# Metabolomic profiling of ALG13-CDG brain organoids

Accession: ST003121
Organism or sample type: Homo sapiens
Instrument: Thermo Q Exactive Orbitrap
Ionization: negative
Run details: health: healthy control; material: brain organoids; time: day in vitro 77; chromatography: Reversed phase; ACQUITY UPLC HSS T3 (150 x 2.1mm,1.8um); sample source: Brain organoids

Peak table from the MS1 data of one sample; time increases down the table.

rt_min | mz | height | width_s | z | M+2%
2.30 | 141.017 | 9.6e6 | 6 | - | -
2.30 | 236.971 | 6.2e6 | 110 | - | -
2.30 | 115.921 | 2.9e6 | 56 | - | -
2.30 | 222.015 | 1.5e6 | 35 | - | -
2.30 | 177.968 | 6.7e5 | 42 | - | -
2.34 | 141.017 | 7.4e6 | 3 | - | -
2.42 | 141.017 | 8.4e6 | 13 | - | -
2.45 | 130.087 | 6.0e6 | 2 | - | -
2.46 | 116.929 | 8.8e6 | 8 | - | -
2.46 | 356.028 | 5.7e5 | 21 | 1 | 36
2.47 | 262.069 | 1.0e6 | 30 | 1 | -
2.47 | 357.025 | 9.1e5 | 23 | 1 | -
2.50 | 116.929 | 9.2e6 | 9 | - | -
2.55 | 130.085 | 5.6e5 | 4 | - | -
2.56 | 131.091 | 7.1e6 | 6 | - | -
2.59 | 119.035 | 4.1e6 | 26 | - | -
2.62 | 130.085 | 9.0e5 | 9 | - | -
2.65 | 135.031 | 5.5e5 | 36 | - | -
2.66 | 221.958 | 5.7e5 | 3 | - | -
2.71 | 130.085 | 1.1e6 | 10 | - | -
2.72 | 323.077 | 3.1e6 | 55 | - | -
2.72 | 78.959 | 2.2e6 | 10 | - | -
2.74 | 116.929 | 9.6e6 | 3 | - | -
2.78 | 281.030 | 3.1e6 | 54 | 1 | -
2.78 | 321.085 | 1.7e6 | 29 | - | -
2.78 | 310.150 | 7.3e5 | 33 | - | -
2.78 | 377.122 | 6.5e5 | 31 | 1 | -
2.79 | 78.959 | 2.1e6 | 4 | - | -
2.79 | 293.088 | 1.0e6 | 31 | - | -
2.79 | 333.142 | 7.4e5 | 25 | - | -
2.79 | 343.067 | 6.5e5 | 30 | 1 | -
2.80 | 116.929 | 1.1e7 | 8 | - | -
2.80 | 181.070 | 5.2e6 | 33 | 1 | -
2.80 | 311.161 | 9.2e5 | 17 | 1 | -
2.80 | 150.056 | 8.6e5 | 30 | - | -
2.80 | 271.106 | 6.5e5 | 24 | - | -
2.81 | 196.061 | 5.8e5 | 27 | - | -
2.82 | 261.182 | 7.1e5 | 18 | - | -
2.83 | 363.132 | 3.1e6 | 34 | 1 | -
2.83 | 283.163 | 1.5e6 | 23 | 1 | -
2.83 | 449.194 | 8.0e5 | 22 | 1 | -
2.83 | 359.124 | 7.9e5 | 30 | - | -
2.83 | 504.152 | 7.2e5 | 30 | - | -
2.84 | 378.120 | 1.7e6 | 33 | 1 | -
2.84 | 132.092 | 8.8e5 | 28 | - | -
2.84 | 351.096 | 8.6e5 | 30 | 1 | -
2.84 | 361.139 | 7.8e5 | 29 | - | -
2.84 | 499.173 | 5.8e5 | 17 | - | -
2.86 | 131.084 | 6.6e5 | 30 | - | -
2.87 | 226.075 | 1.5e6 | 31 | 1 | -
2.88 | 78.959 | 1.8e6 | 2 | - | -
2.92 | 78.959 | 1.6e6 | 3 | - | -
2.93 | 116.929 | 9.3e6 | 6 | - | -
2.93 | 237.091 | 2.5e6 | 4 | - | -
2.96 | 166.051 | 7.0e6 | 14 | 1 | -
2.97 | 168.043 | 7.0e6 | 60 | - | -
2.97 | 212.090 | 3.9e6 | 37 | - | -
2.97 | 307.047 | 3.7e6 | 38 | - | -
2.97 | 306.049 | 1.8e6 | 38 | 1 | 39
2.97 | 78.959 | 1.6e6 | 6 | - | -
2.97 | 151.026 | 1.5e6 | 26 | 1 | -
2.97 | 180.042 | 1.5e6 | 26 | - | -
2.97 | 138.056 | 7.3e5 | 38 | - | -
2.98 | 313.153 | 6.9e6 | 33 | 1 | -
2.99 | 237.091 | 1.9e6 | 25 | - | -
3.02 | 141.017 | 6.7e6 | 28 | - | -
3.02 | 119.035 | 4.3e6 | 20 | - | -
3.05 | 166.051 | 6.3e6 | 15 | - | -
3.05 | 228.064 | 1.5e6 | 83 | - | -
3.06 | 221.958 | 6.8e5 | 5 | - | -
3.09 | 119.035 | 3.5e6 | 3 | - | -
3.09 | 78.959 | 1.1e6 | 4 | - | -
3.13 | 141.017 | 7.6e6 | 4 | - | -
3.15 | 242.080 | 1.5e7 | 85 | 1 | -
3.15 | 212.068 | 1.2e6 | 22 | - | -
3.17 | 141.017 | 8.5e6 | 4 | - | -
3.17 | 119.035 | 4.0e6 | 5 | - | -
3.20 | 140.012 | 1.1e7 | 2 | - | -
3.20 | 78.959 | 9.9e5 | 2 | - | -
3.22 | 119.035 | 3.4e6 | 2 | - | -
3.23 | 119.035 | 3.7e6 | 6 | - | -
3.25 | 140.012 | 1.0e7 | 3 | - | -
3.25 | 78.959 | 8.9e5 | 4 | - | -
3.27 | 141.017 | 9.4e6 | 8 | - | -
3.29 | 168.043 | 6.1e6 | 24 | - | -
3.29 | 166.051 | 6.0e6 | 8 | - | -
3.34 | 130.087 | 4.5e6 | 7 | - | -
3.36 | 116.929 | 5.9e6 | 8 | - | -
3.43 | 141.017 | 8.5e6 | 4 | - | -
3.49 | 141.017 | 1.0e7 | 4 | - | -
3.50 | 140.012 | 8.4e6 | 29 | - | -
3.50 | 116.929 | 6.4e6 | 4 | - | -
3.50 | 115.921 | 2.1e6 | 19 | - | -
3.55 | 119.035 | 3.2e6 | 3 | - | -
3.63 | 121.030 | 2.2e6 | 75 | - | -
3.70 | 141.017 | 1.1e7 | 4 | - | -
3.72 | 119.035 | 4.5e6 | 9 | - | -
3.74 | 141.017 | 1.0e7 | 6 | - | -
3.75 | 116.929 | 6.3e6 | 20 | - | -
3.75 | 115.921 | 2.2e6 | 13 | - | -
3.79 | 119.035 | 3.8e6 | 5 | - | -
3.80 | 141.017 | 8.5e6 | 5 | - | -
3.89 | 141.017 | 1.0e7 | 10 | - | -
4.05 | 140.012 | 3.9e6 | 3 | - | -
4.06 | 116.929 | 6.0e6 | 8 | - | -
4.07 | 119.035 | 3.7e6 | 11 | - | -
4.10 | 119.035 | 3.0e6 | 2 | - | -
4.12 | 119.035 | 3.7e6 | 3 | - | -
4.13 | 141.017 | 1.0e7 | 3 | - | -
4.14 | 153.032 | 9.4e5 | 14 | - | -
4.18 | 141.017 | 1.0e7 | 10 | - | -
4.18 | 153.032 | 1.0e6 | 5 | - | -
4.21 | 119.035 | 4.3e6 | 7 | - | -
4.25 | 213.054 | 1.2e6 | 36 | - | -
4.26 | 112.002 | 5.6e5 | 34 | - | -
4.27 | 119.035 | 3.5e6 | 4 | - | -
4.29 | 140.012 | 3.6e6 | 5 | - | -
4.33 | 141.017 | 9.4e6 | 4 | - | -
4.35 | 119.035 | 4.1e6 | 2 | - | -
4.40 | 141.017 | 1.1e7 | 7 | - | -
4.40 | 116.929 | 5.9e6 | 17 | - | -
4.40 | 114.056 | 1.9e6 | 44 | - | -
4.46 | 141.017 | 1.1e7 | 3 | - | -
4.46 | 119.035 | 3.9e6 | 7 | - | -
4.48 | 141.017 | 1.0e7 | 2 | - | -
4.53 | 141.017 | 1.1e7 | 5 | - | -
4.57 | 141.017 | 1.1e7 | 5 | - | -
4.58 | 155.002 | 2.4e6 | 112 | - | -
4.62 | 119.035 | 3.8e6 | 4 | - | -
4.63 | 116.929 | 6.6e6 | 22 | - | -
4.63 | 115.921 | 2.4e6 | 63 | - | -
4.72 | 212.075 | 1.5e7 | 227 | - | -
4.72 | 153.032 | 5.8e5 | 28 | - | -
4.76 | 119.035 | 3.7e6 | 9 | - | -
4.77 | 141.017 | 1.2e7 | 9 | - | -
4.77 | 194.049 | 9.2e5 | 7 | 1 | 5
4.84 | 141.017 | 1.1e7 | 3 | - | -
4.87 | 140.012 | 2.8e6 | 19 | - | -
4.93 | 253.086 | 6.4e5 | 10 | 1 | -
4.96 | 141.017 | 1.0e7 | 4 | - | -
4.97 | 116.929 | 5.4e6 | 4 | - | -
5.01 | 141.017 | 1.1e7 | 3 | - | -
5.03 | 119.035 | 4.4e6 | 11 | - | -
5.04 | 116.929 | 5.7e6 | 8 | - | -
5.06 | 236.971 | 6.6e6 | 101 | - | -
5.07 | 121.030 | 2.2e6 | 18 | - | -
5.08 | 155.002 | 2.5e6 | 22 | - | -
5.10 | 119.035 | 4.2e6 | 8 | - | -
5.16 | 303.961 | 5.5e5 | 54 | - | -
5.22 | 164.072 | 6.9e6 | 4 | - | -
5.25 | 119.035 | 4.3e6 | 7 | - | -
5.25 | 115.921 | 2.5e6 | 26 | - | -
5.32 | 141.017 | 1.1e7 | 16 | - | -
5.33 | 119.035 | 4.4e6 | 6 | - | -
5.35 | 116.929 | 6.8e6 | 18 | - | -
5.40 | 115.921 | 2.2e6 | 11 | - | -
5.49 | 155.002 | 2.7e6 | 22 | - | -
5.49 | 115.921 | 2.4e6 | 22 | - | -
5.49 | 147.045 | 1.2e6 | 15 | - | -
5.52 | 141.017 | 1.1e7 | 12 | - | -
5.55 | 119.035 | 4.8e6 | 7 | - | -
5.60 | 119.035 | 4.3e6 | 5 | - | -
5.60 | 147.045 | 1.2e6 | 3 | - | -
5.69 | 116.929 | 9.2e6 | 19 | - | -
5.69 | 119.035 | 4.1e6 | 4 | - | -
5.69 | 147.045 | 2.3e6 | 5 | - | -
5.72 | 165.075 | 9.5e6 | 8 | 1 | -
5.72 | 260.059 | 1.3e6 | 15 | 1 | 4
5.72 | 446.089 | 1.1e6 | 17 | 1 | -
5.72 | 351.132 | 1.0e6 | 12 | - | -
5.73 | 246.074 | 3.6e6 | 24 | 1 | -
5.73 | 341.031 | 2.6e6 | 34 | - | -
5.73 | 340.033 | 1.8e6 | 28 | 1 | 38
5.73 | 419.065 | 1.1e6 | 12 | 1 | -
5.73 | 232.059 | 6.7e5 | 25 | 1 | -
5.77 | 119.035 | 4.2e6 | 7 | - | -
5.78 | 327.015 | 5.5e5 | 37 | - | -
5.79 | 253.987 | 8.3e5 | 30 | 1 | -
5.82 | 141.017 | 1.1e7 | 11 | - | -
5.83 | 235.974 | 1.2e7 | 18 | - | -
5.83 | 236.971 | 5.8e6 | 18 | - | -
5.85 | 141.017 | 1.1e7 | 6 | - | -
5.85 | 119.035 | 4.7e6 | 2 | - | -
5.91 | 141.017 | 1.3e7 | 5 | - | -
5.92 | 119.035 | 4.9e6 | 5 | - | -
5.92 | 115.921 | 2.4e6 | 8 | - | -
6.00 | 317.976 | 2.7e6 | 31 | 1 | -
6.00 | 220.960 | 1.5e6 | 38 | - | -
6.00 | 160.062 | 1.4e6 | 17 | 1 | -
6.00 | 303.961 | 1.1e6 | 28 | - | -
6.00 | 318.974 | 7.6e5 | 34 | - | -
6.00 | 253.086 | 6.6e5 | 16 | - | -
6.01 | 221.958 | 2.2e6 | 32 | 1 | -
6.01 | 177.968 | 1.3e6 | 34 | - | -
6.01 | 222.956 | 5.6e5 | 36 | - | -
6.05 | 316.978 | 2.1e6 | 34 | - | -
6.05 | 271.940 | 2.0e6 | 29 | - | -
6.05 | 223.020 | 7.3e5 | 35 | - | -
6.06 | 141.017 | 1.4e7 | 18 | - | -
6.06 | 119.035 | 4.4e6 | 5 | - | -
6.12 | 146.046 | 8.6e6 | 5 | - | -
6.16 | 115.921 | 2.4e6 | 22 | - | -
6.16 | 300.127 | 6.3e5 | 42 | - | -
6.20 | 116.929 | 1.2e7 | 27 | - | -
6.20 | 302.963 | 7.4e5 | 31 | - | -
6.21 | 213.908 | 1.3e6 | 28 | - | -
6.21 | 174.955 | 7.4e5 | 36 | - | -
6.21 | 212.910 | 6.4e5 | 32 | - | -
6.26 | 141.017 | 1.3e7 | 17 | - | -
6.26 | 116.929 | 1.2e7 | 11 | - | -
6.26 | 119.035 | 4.7e6 | 4 | - | -
6.26 | 178.973 | 5.6e5 | 32 | - | -
6.28 | 128.035 | 3.0e6 | 8 | - | -
6.32 | 128.035 | 4.8e6 | 2 | - | -
6.35 | 102.056 | 6.2e6 | 5 | - | -
6.36 | 119.035 | 4.3e6 | 11 | - | -
6.41 | 157.091 | 3.3e6 | 17 | - | -
6.41 | 262.984 | 2.7e6 | 12 | - | -
6.42 | 146.043 | 1.2e6 | 5 | - | -
6.44 | 147.049 | 1.0e7 | 5 | 1 | -
6.44 | 102.056 | 9.5e6 | 2 | - | -
6.44 | 183.971 | 1.4e6 | 14 | - | -
6.44 | 201.981 | 7.2e5 | 15 | - | -
6.45 | 148.050 | 1.6e6 | 19 | 1 | -
6.45 | 293.099 | 1.3e6 | 15 | - | -
6.45 | 102.056 | 9.8e6 | 3 | 1 | -
6.45 | 315.080 | 4.5e6 | 18 | - | -
6.45 | 349.018 | 1.3e6 | 19 | 1 | 41
6.47 | 128.035 | 1.5e7 | 13 | 1 | 1
6.47 | 212.075 | 1.0e7 | 95 | - | -
6.47 | 245.971 | 3.4e6 | 15 | 1 | -
6.47 | 194.906 | 7.4e5 | 37 | - | -
6.48 | 261.986 | 2.6e6 | 30 | - | -
6.49 | 350.016 | 2.2e6 | 19 | 1 | -
6.50 | 147.049 | 9.9e6 | 3 | - | -
6.50 | 244.022 | 1.1e6 | 22 | - | -
6.50 | 337.062 | 5.7e5 | 22 | 1 | -
6.52 | 102.056 | 9.1e6 | 6 | - | -
6.53 | 101.024 | 3.0e6 | 36 | - | -
6.53 | 98.025 | 1.5e6 | 24 | - | -
6.54 | 119.035 | 4.5e6 | 8 | - | -
6.55 | 262.984 | 3.1e6 | 18 | - | -
6.55 | 263.982 | 9.6e5 | 30 | 1 | 16
6.58 | 147.049 | 7.8e6 | 9 | - | -
6.58 | 102.056 | 7.5e6 | 4 | - | -
6.59 | 168.028 | 3.0e6 | 30 | - | -
6.59 | 228.049 | 2.4e6 | 30 | 1 | -
6.60 | 266.004 | 7.3e5 | 28 | - | -
6.65 | 117.019 | 1.2e6 | 36 | - | -
6.66 | 250.031 | 5.6e5 | 22 | - | -
6.67 | 132.030 | 7.7e6 | 6 | - | -
6.72 | 141.017 | 1.2e7 | 13 | - | -
6.78 | 301.065 | 5.6e5 | 19 | - | -
6.84 | 141.017 | 1.4e7 | 8 | - | -
6.85 | 116.929 | 1.5e7 | 22 | - | -
6.85 | 248.969 | 2.2e6 | 20 | - | -
6.85 | 88.040 | 1.4e6 | 19 | - | -
6.85 | 219.081 | 1.3e6 | 23 | 1 | -
6.85 | 114.020 | 7.2e5 | 65 | - | -
6.85 | 115.004 | 6.7e5 | 18 | - | -
6.86 | 141.017 | 1.3e7 | 4 | - | -
6.88 | 287.049 | 7.9e5 | 12 | 1 | -
6.89 | 333.058 | 2.2e6 | 18 | - | -
6.91 | 116.929 | 1.3e7 | 3 | - | -
6.93 | 214.033 | 1.9e6 | 21 | - | -
6.93 | 247.971 | 1.4e6 | 20 | 1 | 39
6.93 | 236.015 | 7.0e5 | 23 | - | -
6.93 | 221.945 | 6.3e5 | 19 | - | -
6.94 | 144.103 | 8.9e5 | 21 | - | -
6.95 | 119.035 | 5.1e6 | 34 | - | -
7.02 | 114.056 | 2.2e6 | 247 | - | -
7.09 | 377.099 | 8.5e5 | 23 | - | -
7.18 | 119.035 | 4.6e6 | 3 | - | -
7.19 | 241.012 | 1.6e6 | 19 | - | -
7.19 | 258.038 | 6.5e5 | 19 | - | -
7.20 | 96.970 | 8.5e6 | 32 | - | -
7.20 | 221.958 | 1.9e6 | 98 | - | -
7.20 | 177.968 | 1.1e6 | 98 | - | -
7.23 | 115.921 | 3.9e6 | 60 | - | -
7.27 | 303.961 | 1.3e6 | 93 | - | -
7.34 | 270.942 | 6.2e5 | 106 | - | -
7.35 | 236.971 | 9.7e6 | 57 | - | -
7.35 | 96.970 | 9.4e6 | 7 | - | -
7.35 | 156.103 | 3.3e6 | 231 | - | -
7.35 | 273.038 | 2.4e6 | 22 | 1 | -
7.45 | 146.046 | 5.7e6 | 6 | - | -
7.45 | 302.963 | 9.5e5 | 90 | - | -
7.46 | 235.974 | 1.7e7 | 56 | - | -
7.46 | 236.971 | 1.0e7 | 4 | - | -
7.46 | 212.075 | 7.4e6 | 4 | - | -
7.46 | 271.940 | 2.9e6 | 101 | - | -
7.46 | 207.952 | 6.4e5 | 122 | - | -
7.47 | 96.970 | 1.1e7 | 3 | - | -
7.51 | 96.970 | 1.1e7 | 6 | - | -
7.53 | 146.046 | 5.3e6 | 4 | - | -
7.53 | 274.104 | 8.8e5 | 23 | - | -
7.55 | 236.971 | 1.0e7 | 4 | - | -
7.55 | 115.921 | 4.9e6 | 4 | - | -
7.56 | 212.075 | 6.7e6 | 75 | - | -
7.56 | 167.997 | 5.9e6 | 24 | - | -
7.57 | 288.083 | 6.3e5 | 27 | - | -
7.57 | 189.979 | 5.9e5 | 24 | - | -
7.59 | 96.970 | 1.2e7 | 3 | - | -
7.59 | 115.921 | 4.6e6 | 3 | - | -
7.59 | 280.176 | 7.0e5 | 143 | - | -
7.59 | 335.074 | 5.5e5 | 27 | 1 | -
7.60 | 146.046 | 5.4e6 | 63 | - | -
7.60 | 152.002 | 1.0e6 | 26 | - | -
7.61 | 87.045 | 3.5e6 | 243 | - | -
7.62 | 322.186 | 2.2e6 | 158 | - | -
7.65 | 119.035 | 5.8e6 | 18 | - | -
7.67 | 236.971 | 1.0e7 | 9 | - | -
7.67 | 425.080 | 4.8e6 | 20 | 1 | -
7.69 | 267.072 | 1.1e6 | 28 | - | -
7.69 | 171.028 | 7.7e5 | 64 | - | -
7.70 | 447.063 | 7.1e5 | 19 | 1 | -
7.72 | 306.192 | 5.4e5 | 149 | - | -
7.73 | 96.970 | 1.4e7 | 9 | - | -
7.73 | 155.002 | 8.7e6 | 55 | - | -
7.78 | 236.971 | 1.0e7 | 2 | - | -
7.81 | 135.030 | 6.0e6 | 5 | - | -
7.81 | 195.051 | 1.8e6 | 36 | 1 | -
7.82 | 115.921 | 5.6e6 | 14 | - | -
7.83 | 245.043 | 7.0e6 | 6 | - | -
7.84 | 547.122 | 2.2e6 | 13 | 1 | -
7.85 | 236.971 | 1.0e7 | 5 | - | -
7.85 | 165.040 | 1.5e6 | 26 | - | -
7.87 | 135.030 | 9.9e6 | 4 | - | -
7.87 | 245.043 | 8.2e6 | 2 | - | -
7.88 | 119.035 | 6.1e6 | 15 | - | -
7.88 | 262.166 | 1.6e6 | 144 | - | -
7.90 | 96.970 | 1.4e7 | 12 | - | -
7.90 | 236.971 | 1.1e7 | 3 | - | -
7.90 | 140.108 | 2.4e6 | 166 | - | -
7.90 | 487.100 | 6.1e5 | 12 | - | -
7.95 | 135.030 | 1.3e7 | 3 | - | -
7.98 | 245.043 | 1.1e7 | 11 | - | -
7.98 | 236.971 | 1.0e7 | 7 | - | -
7.98 | 72.993 | 5.9e5 | 113 | - | -
7.99 | 135.030 | 1.4e7 | 3 | - | -
8.02 | 115.921 | 7.3e6 | 13 | - | -
8.04 | 135.030 | 1.6e7 | 4 | - | -
8.04 | 467.035 | 1.0e6 | 13 | 1 | -
8.06 | 445.053 | 9.7e6 | 13 | 1 | 2
8.07 | 96.970 | 1.6e7 | 3 | - | -
8.07 | 413.076 | 6.5e5 | 16 | - | -
8.08 | 195.044 | 1.5e6 | 13 | 2 | -
8.09 | 236.971 | 1.0e7 | 7 | - | -
8.09 | 391.094 | 2.5e6 | 14 | - | -
8.13 | 136.033 | 7.8e5 | 30 | - | -
8.13 | 217.033 | 7.1e5 | 31 | - | -
8.16 | 115.921 | 7.5e6 | 3 | - | -
8.18 | 118.030 | 7.7e5 | 232 | - | -
8.18 | 335.078 | 5.8e5 | 54 | - | -
8.22 | 211.929 | 7.7e5 | 97 | - | -
8.23 | 115.921 | 9.3e6 | 8 | - | -
8.23 | 127.001 | 4.3e6 | 101 | - | -
8.23 | 134.047 | 1.1e6 | 86 | - | -
8.23 | 197.059 | 6.0e5 | 21 | - | -
8.24 | 160.893 | 8.4e5 | 66 | - | -
8.25 | 105.019 | 1.6e6 | 37 | - | -
8.33 | 171.030 | 6.1e5 | 53 | - | -
8.34 | 78.959 | 2.7e6 | 66 | - | -
8.34 | 318.974 | 1.5e6 | 97 | - | -
8.34 | 398.982 | 7.9e5 | 92 | - | -
8.34 | 237.871 | 7.3e5 | 52 | - | -
8.38 | 158.119 | 7.0e6 | 72 | - | -
8.39 | 115.921 | 9.9e6 | 6 | - | -
8.40 | 317.976 | 5.4e6 | 95 | 1 | -
8.40 | 327.046 | 2.8e6 | 6 | 1 | -
8.40 | 172.958 | 1.1e6 | 43 | - | -
8.40 | 290.953 | 7.3e5 | 95 | - | -
8.40 | 234.872 | 7.0e5 | 50 | - | -
8.40 | 85.030 | 6.8e5 | 169 | - | -
8.41 | 130.087 | 6.1e5 | 83 | - | -
8.41 | 201.026 | 2.0e6 | 80 | - | -
8.41 | 240.871 | 1.2e6 | 58 | - | -
8.41 | 305.023 | 7.9e5 | 41 | - | -
8.41 | 240.122 | 7.0e5 | 64 | - | -
8.42 | 103.040 | 1.2e7 | 35 | - | -
8.42 | 236.971 | 1.1e7 | 23 | - | -
8.42 | 117.929 | 4.4e6 | 83 | - | -
8.42 | 100.934 | 2.1e6 | 49 | - | -
8.42 | 147.020 | 1.2e6 | 104 | - | -
8.42 | 159.894 | 8.7e5 | 58 | - | -
8.42 | 238.870 | 8.3e5 | 45 | - | -
8.42 | 218.981 | 6.6e5 | 48 | - | -
8.43 | 217.003 | 4.9e6 | 89 | - | -
8.43 | 87.009 | 4.7e6 | 30 | - | -
8.43 | 140.012 | 3.8e6 | 91 | - | -
8.43 | 185.043 | 3.5e6 | 34 | - | -
8.43 | 223.020 | 3.4e6 | 64 | - | -
8.43 | 157.012 | 1.1e6 | 30 | - | -
8.43 | 156.895 | 8.1e5 | 62 | - | -
8.44 | 155.002 | 1.2e7 | 45 | 1 | -
8.44 | 222.015 | 8.1e5 | 79 | - | -
8.45 | 145.062 | 1.4e6 | 71 | - | -
8.45 | 299.006 | 7.2e5 | 73 | - | -
8.46 | 399.979 | 9.1e5 | 88 | - | -
8.47 | 300.127 | 2.1e6 | 91 | - | -
